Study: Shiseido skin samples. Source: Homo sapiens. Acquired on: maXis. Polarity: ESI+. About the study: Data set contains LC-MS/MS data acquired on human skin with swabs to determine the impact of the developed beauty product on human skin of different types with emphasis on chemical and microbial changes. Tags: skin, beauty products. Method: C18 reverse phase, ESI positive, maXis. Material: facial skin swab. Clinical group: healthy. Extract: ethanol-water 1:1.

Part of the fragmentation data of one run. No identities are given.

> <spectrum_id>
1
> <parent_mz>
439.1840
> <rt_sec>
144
"mz","rel_int"
"439.190","1000"
"219.052","105"
"417.212","101"
"156.069","98"
"437.203","85"
"423.328","84"
"257.063","82"
"262.908","78"
"280.864","72"
"300.862","62"
"339.958","62"
"349.053","59"
"379.039","59"
"139.052","56"

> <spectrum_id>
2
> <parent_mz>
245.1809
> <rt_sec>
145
"mz","rel_int"
"184.047","1000"
"86.099","630"
"188.971","549"
"227.088","512"
"245.180","500"
"199.181","463"
"208.971","426"
"146.912","395"
"227.173","321"

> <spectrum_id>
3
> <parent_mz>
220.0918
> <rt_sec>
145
"mz","rel_int"
"220.094","1000"
"167.063","153"
"198.081","128"
"145.051","101"
"132.042","90"
"154.058","84"
"161.060","81"
"181.037","53"
"148.061","49"
"114.115","47"
"139.049","45"
"132.099","42"
"211.075","42"
"164.925","41"

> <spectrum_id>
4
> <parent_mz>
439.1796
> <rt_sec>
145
"mz","rel_int"
"329.013","1000"
"255.856","932"
"268.852","916"
"181.068","737"
"436.261","703"
"393.114","695"
"368.917","687"
"307.101","627"
"321.123","610"
"395.152","568"
"346.810","526"
"386.881","517"
"350.149","500"
"190.049","492"

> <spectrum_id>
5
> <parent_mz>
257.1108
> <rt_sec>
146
"mz","rel_int"
"257.111","1000"
"182.071","986"
"204.081","384"
"160.061","286"
"173.061","217"
"167.088","196"
"188.057","196"
"238.004","119"
"102.086","100"
"164.087","60"
"238.141","60"
"121.124","43"
"167.063","43"

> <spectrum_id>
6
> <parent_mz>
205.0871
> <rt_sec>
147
"mz","rel_int"
"205.089","1000"
"183.077","296"
"161.064","99"
"189.042","43"
"139.050","22"
"163.027","12"
"187.025","10"
"181.038","8"
"126.043","6"
"196.087","6"
"152.061","5"

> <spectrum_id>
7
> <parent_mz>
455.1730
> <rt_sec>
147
"mz","rel_int"
"409.173","1000"
"410.175","124"
"233.069","100"
"251.078","99"
"365.148","88"
"277.093","71"
"321.122","63"
"207.052","63"
"411.176","28"
"189.043","25"
"259.087","23"
"171.033","22"
"371.220","20"
"303.112","16"

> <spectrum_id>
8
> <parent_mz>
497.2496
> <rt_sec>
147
"mz","rel_int"
"497.257","1000"
"409.168","359"
"205.100","314"
"410.172","288"
"435.214","280"
"363.330","271"
"365.148","214"
"327.117","196"
"261.074","192"
"232.942","190"
"277.142","190"
"130.161","188"
"105.069","165"
"335.087","151"

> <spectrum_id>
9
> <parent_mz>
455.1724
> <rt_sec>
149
"mz","rel_int"
"409.173","1000"
"233.070","135"
"410.178","115"
"251.080","92"
"277.092","79"
"189.045","35"
"365.154","33"
"321.120","33"
"411.176","32"
"190.045","27"
"322.119","25"
"207.060","23"
"366.145","23"
"252.133","22"

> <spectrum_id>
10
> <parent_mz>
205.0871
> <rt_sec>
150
"mz","rel_int"
"205.089","1000"
"183.078","371"
"161.064","193"
"126.094","64"
"139.051","62"
"188.026","50"
"115.967","43"
"152.049","29"
"188.977","23"
"189.030","10"

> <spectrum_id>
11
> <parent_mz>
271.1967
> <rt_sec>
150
"mz","rel_int"
"254.135","1000"
"271.195","273"
"250.076","230"
"252.967","168"
"248.943","151"
"107.081","150"
"217.948","141"
"234.951","138"
"226.141","135"
"263.903","124"
"208.168","109"
"254.174","109"
"219.019","88"
"227.006","20"

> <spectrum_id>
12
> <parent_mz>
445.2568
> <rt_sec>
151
"mz","rel_int"
"133.085","1000"
"177.111","474"
"145.085","466"
"189.111","346"
"265.141","332"
"89.061","271"
"239.148","198"
"195.120","191"
"401.236","179"
"221.138","144"
"251.146","110"
"134.089","93"
"101.063","93"
"357.209","82"

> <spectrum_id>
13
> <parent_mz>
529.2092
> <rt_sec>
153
"mz","rel_int"
"483.212","1000"
"484.208","269"
"439.181","157"
"527.248","130"
"263.069","97"
"279.012","87"
"189.044","85"
"387.431","85"
"524.270","75"
"484.268","73"
"451.989","71"
"395.154","70"
"299.064","66"
"483.399","64"

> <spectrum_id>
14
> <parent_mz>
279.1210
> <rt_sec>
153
"mz","rel_int"
"279.122","1000"
"204.082","702"
"86.094","590"
"236.988","334"
"253.851","328"
"189.076","313"
"215.054","313"
"167.062","264"
"201.044","255"
"191.066","249"
"249.106","234"
"177.006","225"
"189.042","222"
"268.933","216"

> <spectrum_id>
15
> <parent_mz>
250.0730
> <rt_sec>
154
"mz","rel_int"
"219.019","1000"
"133.049","879"
"107.049","786"
"115.040","757"
"193.062","714"
"184.064","689"
"159.002","679"
"149.113","660"
"160.002","631"
"97.028","529"
"108.054","495"
"185.036","481"
"227.038","461"
"209.033","442"

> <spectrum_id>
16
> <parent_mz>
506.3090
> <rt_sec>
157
"mz","rel_int"
"489.289","1000"
"490.294","230"
"133.085","131"
"177.110","54"
"189.112","40"
"491.293","36"
"445.261","31"
"195.120","26"
"89.061","23"
"239.150","20"
"264.119","20"
"437.230","19"
"101.062","19"
"339.199","18"

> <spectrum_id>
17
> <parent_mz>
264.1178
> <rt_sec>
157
"mz","rel_int"
"264.121","1000"
"242.106","101"
"167.063","73"
"220.096","48"
"233.068","48"
"176.065","37"
"207.052","35"
"198.080","30"
"183.077","30"
"139.052","29"
"189.079","27"
"251.087","26"
"154.057","24"
"174.084","14"

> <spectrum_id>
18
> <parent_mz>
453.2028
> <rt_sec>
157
"mz","rel_int"
"451.213","1000"
"439.231","156"
"447.093","141"
"165.094","138"
"301.138","135"
"232.064","134"
"322.186","133"
"445.695","123"
"451.272","111"
"283.098","105"
"149.061","102"
"318.183","94"
"438.238","90"
"303.082","77"

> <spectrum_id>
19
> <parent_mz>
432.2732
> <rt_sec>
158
"mz","rel_int"
"415.257","1000"
"432.277","292"
"177.114","195"
"133.084","194"
"406.871","157"
"412.938","154"
"104.078","147"
"352.119","147"
"297.254","143"
"133.062","130"
"222.147","124"
"334.197","124"
"131.070","122"
"199.126","122"

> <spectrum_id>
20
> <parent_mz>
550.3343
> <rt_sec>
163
"mz","rel_int"
"533.317","1000"
"534.317","345"
"481.262","269"
"177.111","193"
"133.083","156"
"535.324","96"
"195.121","59"
"101.059","59"
"482.257","49"
"503.251","46"
"489.288","43"
"283.175","30"
"221.144","29"
"89.058","26"

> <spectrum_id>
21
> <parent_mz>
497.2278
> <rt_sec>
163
"mz","rel_int"
"497.235","1000"
"495.241","238"
"159.080","61"
"482.258","55"
"195.133","39"
"237.001","36"
"380.436","36"
"86.095","35"
"345.009","34"
"447.075","33"
"205.086","32"
"477.971","31"
"354.777","29"
"213.122","29"

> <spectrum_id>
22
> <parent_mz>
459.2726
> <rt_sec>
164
"mz","rel_int"
"133.085","1000"
"177.109","488"
"221.136","281"
"89.059","177"
"249.114","152"
"297.133","137"
"371.231","134"
"174.034","120"
"417.050","118"
"378.130","111"
"397.665","111"
"360.978","110"
"265.108","106"
"223.142","105"

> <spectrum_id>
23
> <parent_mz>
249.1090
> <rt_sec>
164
"mz","rel_int"
"249.111","1000"
"187.077","110"
"204.075","80"
"218.093","58"
"231.098","54"
"159.078","41"
"167.072","37"
"173.057","36"
"163.072","35"
"202.032","35"
"199.062","33"
"161.061","32"
"188.074","31"
"217.088","30"

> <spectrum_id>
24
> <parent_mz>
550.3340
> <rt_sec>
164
"mz","rel_int"
"533.315","1000"
"550.342","509"
"133.086","213"
"534.329","178"
"208.120","97"
"145.085","96"
"177.112","94"
"483.164","86"
"427.255","77"
"535.319","69"
"134.089","66"
"518.085","62"
"533.387","60"
"239.152","59"

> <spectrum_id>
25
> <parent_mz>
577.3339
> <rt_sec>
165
"mz","rel_int"
"577.342","1000"
"133.085","386"
"177.112","210"
"189.111","154"
"89.060","151"
"575.205","88"
"145.084","83"
"239.149","73"
"195.119","69"
"295.173","60"
"221.139","50"
"283.179","48"
"339.201","48"
"251.147","41"

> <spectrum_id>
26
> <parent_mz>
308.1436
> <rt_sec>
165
"mz","rel_int"
"308.147","1000"
"286.134","119"
"264.121","29"
"263.079","24"
"220.096","23"
"233.070","23"
"167.065","18"
"219.053","17"
"287.132","17"
"207.053","15"
"255.115","15"
"233.103","13"
"289.098","11"
"176.070","10"

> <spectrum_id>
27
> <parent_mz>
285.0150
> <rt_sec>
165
"mz","rel_int"
"156.012","1000"
"108.044","320"
"157.012","153"
"244.916","86"
"92.049","67"
"277.123","67"
"242.938","66"
"95.084","64"
"186.060","64"
"283.147","61"
"111.111","59"
"93.054","57"
"208.135","50"
"266.087","49"

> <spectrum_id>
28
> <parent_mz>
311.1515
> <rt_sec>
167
"mz","rel_int"
"311.155","1000"
"290.080","413"
"309.147","259"
"191.107","255"
"258.898","237"
"133.095","232"
"204.050","194"
"276.892","190"
"190.060","187"
"191.022","180"
"120.078","178"
"166.086","172"
"258.858","165"
"211.132","149"

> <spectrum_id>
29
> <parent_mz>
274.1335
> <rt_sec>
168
"mz","rel_int"
"263.112","1000"
"211.940","590"
"257.039","506"
"124.123","466"
"220.876","444"
"199.105","438"
"247.089","421"
"266.997","393"
"262.069","387"
"180.906","371"
"193.065","331"
"197.075","326"
"266.953","320"
"189.041","314"

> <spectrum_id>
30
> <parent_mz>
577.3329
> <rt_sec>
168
"mz","rel_int"
"133.084","1000"
"239.148","804"
"575.201","697"
"177.111","593"
"221.135","548"
"442.829","392"
"283.181","368"
"533.307","366"
"195.118","313"
"575.140","287"
"375.205","282"
"327.201","274"
"189.107","272"
"561.173","272"

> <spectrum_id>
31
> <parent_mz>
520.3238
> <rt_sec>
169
"mz","rel_int"
"520.331","1000"
"503.306","853"
"504.306","309"
"133.085","212"
"177.107","182"
"89.059","105"
"507.492","98"
"505.337","84"
"134.090","83"
"340.903","76"
"508.005","76"
"415.266","74"
"317.294","62"
"505.307","62"

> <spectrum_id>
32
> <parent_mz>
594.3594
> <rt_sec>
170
"mz","rel_int"
"594.363","1000"
"249.114","798"
"303.091","553"
"461.676","539"
"177.109","519"
"367.182","495"
"543.971","466"
"173.075","461"
"534.439","461"
"331.158","457"
"177.054","452"
"556.087","423"
"157.088","414"
"351.083","414"

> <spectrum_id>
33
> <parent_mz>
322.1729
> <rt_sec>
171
"mz","rel_int"
"89.059","1000"
"305.154","388"
"317.157","312"
"151.080","308"
"101.059","299"
"133.085","268"
"287.145","257"
"181.087","254"
"150.081","241"
"277.166","237"
"209.036","221"
"277.091","221"
"272.151","219"
"273.125","217"

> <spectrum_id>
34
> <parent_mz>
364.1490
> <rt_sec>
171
"mz","rel_int"
"341.148","1000"
"341.656","234"
"207.052","215"
"305.093","206"
"167.071","161"
"217.083","160"
"306.115","126"
"307.104","125"
"319.137","104"
"211.079","95"
"297.178","91"
"175.036","90"
"314.094","89"
"225.059","85"

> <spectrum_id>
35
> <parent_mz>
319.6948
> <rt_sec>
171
"mz","rel_int"
"89.059","1000"
"311.190","274"
"90.064","264"
"215.049","255"
"276.199","240"
"133.087","238"
"216.058","238"
"251.153","228"
"161.093","224"
"290.084","219"
"257.065","209"
"204.077","207"
"275.082","205"
"245.076","203"

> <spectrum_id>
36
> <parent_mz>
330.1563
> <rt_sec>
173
"mz","rel_int"
"181.046","1000"
"189.075","792"
"255.137","661"
"296.155","627"
"151.076","623"
"89.058","565"
"313.148","554"
"233.103","504"
"286.067","481"
"186.059","473"
"201.121","458"
"281.091","454"
"287.071","442"
"322.187","431"

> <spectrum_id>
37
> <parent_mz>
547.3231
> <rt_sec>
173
"mz","rel_int"
"133.085","1000"
"177.111","997"
"221.137","493"
"283.175","309"
"545.198","258"
"89.059","187"
"175.094","187"
"265.164","184"
"459.279","166"
"371.221","163"
"503.303","116"
"178.115","92"
"415.258","89"
"526.988","79"

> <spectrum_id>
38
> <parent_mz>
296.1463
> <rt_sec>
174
"mz","rel_int"
"296.151","1000"
"219.094","885"
"151.038","477"
"175.036","477"
"294.140","428"
"198.922","407"
"245.142","346"
"277.072","333"
"228.121","325"
"253.155","276"
"133.082","268"
"199.071","206"
"195.767","78"

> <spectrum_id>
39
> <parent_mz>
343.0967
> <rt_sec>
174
"mz","rel_int"
"254.138","1000"
"326.157","114"
"133.087","102"
"177.109","66"
"181.049","55"
"305.155","54"
"95.084","54"
"255.145","53"
"114.055","51"
"185.164","46"
"327.202","46"
"166.089","36"
"89.060","35"
"145.085","32"

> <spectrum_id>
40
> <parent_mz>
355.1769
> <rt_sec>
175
"mz","rel_int"
"355.182","1000"
"352.678","84"
"353.175","46"
"345.189","29"
"349.178","28"
"345.155","24"
"352.170","23"
"353.674","21"
"193.064","21"
"177.111","20"
"305.150","19"
"85.029","19"
"281.080","16"
"145.083","16"

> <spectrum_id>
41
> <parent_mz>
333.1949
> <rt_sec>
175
"mz","rel_int"
"133.085","1000"
"145.089","557"
"89.060","538"
"327.201","287"
"177.113","275"
"101.060","257"
"221.137","240"
"311.094","236"
"189.110","206"
"283.172","174"
"328.199","135"
"183.111","123"
"313.935","123"
"143.055","117"

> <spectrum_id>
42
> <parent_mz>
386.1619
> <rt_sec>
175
"mz","rel_int"
"363.166","1000"
"363.667","472"
"365.148","228"
"263.085","180"
"352.673","177"
"364.159","154"
"189.043","152"
"233.064","151"
"137.057","137"
"365.655","127"
"281.110","121"
"378.271","116"
"294.854","107"
"297.123","107"

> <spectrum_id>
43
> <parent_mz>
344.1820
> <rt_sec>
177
"mz","rel_int"
"254.137","1000"
"181.048","167"
"255.135","140"
"324.997","104"
"95.083","99"
"326.162","97"
"305.155","94"
"203.104","81"
"158.114","70"
"327.211","69"
"261.132","68"
"133.083","63"
"89.056","62"
"252.157","61"

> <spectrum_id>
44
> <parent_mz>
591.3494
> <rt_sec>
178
"mz","rel_int"
"133.084","1000"
"177.112","642"
"89.061","267"
"547.335","219"
"221.136","218"
"327.197","158"
"371.225","119"
"87.042","105"
"265.164","104"
"589.368","90"
"131.066","83"
"503.298","69"
"239.140","68"
"309.200","67"

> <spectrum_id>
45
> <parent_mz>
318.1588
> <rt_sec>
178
"mz","rel_int"
"316.147","1000"
"229.138","821"
"234.093","800"
"216.086","779"
"89.065","663"
"133.081","652"
"299.126","647"
"262.114","637"
"307.063","542"
"189.044","526"
"216.899","489"
"185.117","463"
"180.958","452"
"271.216","442"

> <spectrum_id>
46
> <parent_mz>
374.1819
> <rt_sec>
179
"mz","rel_int"
"374.187","1000"
"366.203","156"
"352.172","109"
"133.083","92"
"89.059","89"
"189.040","49"
"352.679","28"
"349.182","27"
"233.131","26"
"357.212","26"
"261.132","26"
"317.151","24"
"127.078","23"
"157.082","23"

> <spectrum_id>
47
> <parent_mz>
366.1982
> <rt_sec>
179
"mz","rel_int"
"89.060","1000"
"349.183","895"
"217.108","845"
"133.086","734"
"261.137","662"
"328.159","644"
"134.090","468"
"361.196","468"
"177.115","449"
"305.158","409"
"101.058","406"
"174.085","384"
"137.018","375"
"137.058","371"

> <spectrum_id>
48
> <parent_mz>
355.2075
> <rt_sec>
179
"mz","rel_int"
"89.061","1000"
"133.085","639"
"177.112","459"
"219.056","329"
"209.068","286"
"139.086","280"
"183.107","241"
"146.087","227"
"151.008","212"
"107.073","186"
"134.089","186"
"171.103","180"
"155.094","179"
"296.177","179"

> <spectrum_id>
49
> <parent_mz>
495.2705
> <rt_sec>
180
"mz","rel_int"
"495.270","1000"
"451.485","221"
"291.782","200"
"195.107","197"
"427.172","188"
"368.165","173"
"446.231","173"
"283.024","170"
"219.097","169"
"422.400","160"
"145.066","151"
"343.853","149"
"310.853","146"
"173.096","145"

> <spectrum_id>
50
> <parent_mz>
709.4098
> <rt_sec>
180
"mz","rel_int"
"239.144","1000"
"177.112","958"
"368.099","639"
"135.101","565"
"524.660","560"
"404.111","513"
"131.072","508"
"283.186","497"
"489.275","487"
"413.077","482"
"233.149","461"
"309.176","450"
"621.522","445"
"625.751","440"

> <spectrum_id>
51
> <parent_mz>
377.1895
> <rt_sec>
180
"mz","rel_int"
"374.691","1000"
"308.318","447"
"245.142","440"
"340.188","440"
"207.067","429"
"282.000","414"
"366.723","399"
"167.080","384"
"334.883","384"
"279.189","376"
"233.051","365"
"178.110","305"
"231.058","297"
"120.084","293"

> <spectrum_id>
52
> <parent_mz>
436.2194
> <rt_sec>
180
"mz","rel_int"
"433.717","1000"
"319.107","894"
"423.221","527"
"433.244","365"
"89.057","330"
"271.123","330"
"267.165","327"
"113.059","319"
"301.090","319"
"340.892","319"
"263.074","316"
"425.254","310"
"421.179","302"
"260.994","288"

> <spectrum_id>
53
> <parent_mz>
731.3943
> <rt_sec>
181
"mz","rel_int"
"549.870","1000"
"596.784","960"
"728.452","960"
"453.336","930"
"423.306","910"
"567.563","900"
"607.217","890"
"632.107","850"
"328.903","840"
"559.946","830"
"511.110","770"
"107.084","740"
"670.930","740"
"729.363","740"

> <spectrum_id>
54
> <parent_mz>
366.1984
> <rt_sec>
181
"mz","rel_int"
"337.172","1000"
"237.034","208"
"240.082","195"
"336.718","181"
"348.024","181"
"270.920","177"
"165.042","171"
"349.181","160"
"308.081","157"
"158.923","155"
"285.127","154"
"143.103","147"
"173.151","140"
"159.053","135"

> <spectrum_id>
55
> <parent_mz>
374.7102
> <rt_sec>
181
"mz","rel_int"
"133.084","1000"
"307.151","467"
"155.098","455"
"341.204","447"
"211.086","439"
"86.097","418"
"348.161","410"
"263.081","402"
"267.100","402"
"300.092","398"
"149.011","377"
"205.091","377"
"157.080","357"
"347.197","352"

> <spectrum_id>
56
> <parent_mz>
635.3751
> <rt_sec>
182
"mz","rel_int"
"133.085","1000"
"177.111","421"
"371.221","401"
"327.202","355"
"440.651","287"
"513.254","287"
"221.134","284"
"265.160","261"
"353.217","256"
"149.058","254"
"527.933","244"
"594.105","244"
"450.849","236"
"316.836","234"

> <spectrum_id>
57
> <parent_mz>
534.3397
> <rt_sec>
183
"mz","rel_int"
"517.318","1000"
"103.076","439"
"133.087","169"
"177.113","134"
"492.797","117"
"518.322","109"
"134.089","97"
"279.186","90"
"436.870","87"
"511.839","81"
"235.150","80"
"519.317","80"
"430.283","79"
"147.098","76"

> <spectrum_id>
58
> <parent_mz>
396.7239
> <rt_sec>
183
"mz","rel_int"
"233.068","1000"
"388.217","888"
"133.086","846"
"361.183","535"
"352.179","510"
"258.170","426"
"211.096","419"
"374.155","416"
"247.135","409"
"389.215","402"
"190.126","395"
"357.897","384"
"313.182","374"
"207.057","321"

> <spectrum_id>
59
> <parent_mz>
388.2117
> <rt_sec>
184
"mz","rel_int"
"207.094","1000"
"388.210","988"
"360.871","742"
"177.126","687"
"133.089","681"
"204.100","644"
"310.052","626"
"271.041","607"
"227.034","589"
"219.122","583"
"254.067","583"
"151.096","546"
"89.058","540"
"172.034","509"

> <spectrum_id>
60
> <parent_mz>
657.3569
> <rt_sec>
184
"mz","rel_int"
"657.362","1000"
"389.013","274"
"286.824","204"
"327.123","198"
"527.178","193"
"532.920","193"
"473.884","187"
"247.125","183"
"469.019","176"
"187.142","174"
"376.820","174"
"546.353","166"
"434.822","163"
"463.263","155"
